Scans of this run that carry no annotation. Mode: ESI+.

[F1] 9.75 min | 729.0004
337.1073 18
338.1154 8
727.4791 10
728.9985 100

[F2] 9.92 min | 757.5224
184.0732 4
284.8160 7
389.2569 6
621.4120 3
755.4658 8
757.5182 100

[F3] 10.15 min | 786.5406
117.0952 5
184.0739 6
365.1393 4
447.2926 4
786.5380 100

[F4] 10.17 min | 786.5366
117.0903 4
157.1053 5
184.0743 4
203.0540 7
505.3388 6
786.5399 100

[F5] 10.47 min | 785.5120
138.0552 6
184.0740 6
190.9030 8
203.0531 8
258.2048 4
284.8110 4
533.3299 6
591.3771 6
762.5085 4
785.5156 100

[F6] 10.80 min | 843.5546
87.0457 4
157.1230 4
200.1228 5
337.1089 7
417.2491 4
475.2868 4
533.3277 3
591.3759 4
649.4128 4
707.4443 4
841.5909 3
843.5544 100

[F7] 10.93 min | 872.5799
190.9008 7
200.1328 3
203.0545 7
203.1294 3
206.1409 3
359.2011 3
365.1104 4
417.2467 5
475.2821 5
533.3332 3
591.3652 4
649.4274 6
823.5261 3
872.5769 100

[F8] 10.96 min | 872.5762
87.0458 4
190.9049 5
200.1197 3
203.0551 5
365.1116 4
417.2433 3
533.3340 4
591.3802 3
649.4193 4
707.4579 5
765.4900 5
823.5353 4
870.0972 3
872.5767 100

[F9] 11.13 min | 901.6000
87.0456 3
231.0874 4
359.2028 3
475.2897 6
533.3322 4
591.3770 4
649.4182 6
707.4506 4
765.4943 5
766.5074 3
881.5812 3
899.1116 5
899.6203 3
901.5975 100

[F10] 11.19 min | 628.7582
190.8978 4
389.2552 6
563.3818 4
621.4163 4
625.3913 4
628.7584 100

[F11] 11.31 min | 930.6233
81.0701 2
157.1196 4
200.1235 3
417.2505 6
475.2840 5
533.3273 5
591.3762 5
649.4212 3
707.4465 3
765.5073 3
823.5258 4
881.5814 3
928.6375 5
930.6183 100

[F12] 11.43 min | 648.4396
160.0358 4
184.8909 5
203.0525 5
337.1041 30
338.1109 6
365.1068 5
409.2707 5
438.2888 4
447.2969 5
467.3162 4
648.4412 100

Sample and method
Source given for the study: food metagenome
Instrument: maXis
Material: Lorimar 2015 Vineyard Blend (42% Grenache Blanc, 33% Viognier,25% Roussanne)-13.7% ABV
Extract: ethanol extraction
Beverage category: white wine
Method: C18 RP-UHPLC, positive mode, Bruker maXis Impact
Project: GFOP beverage
MassIVE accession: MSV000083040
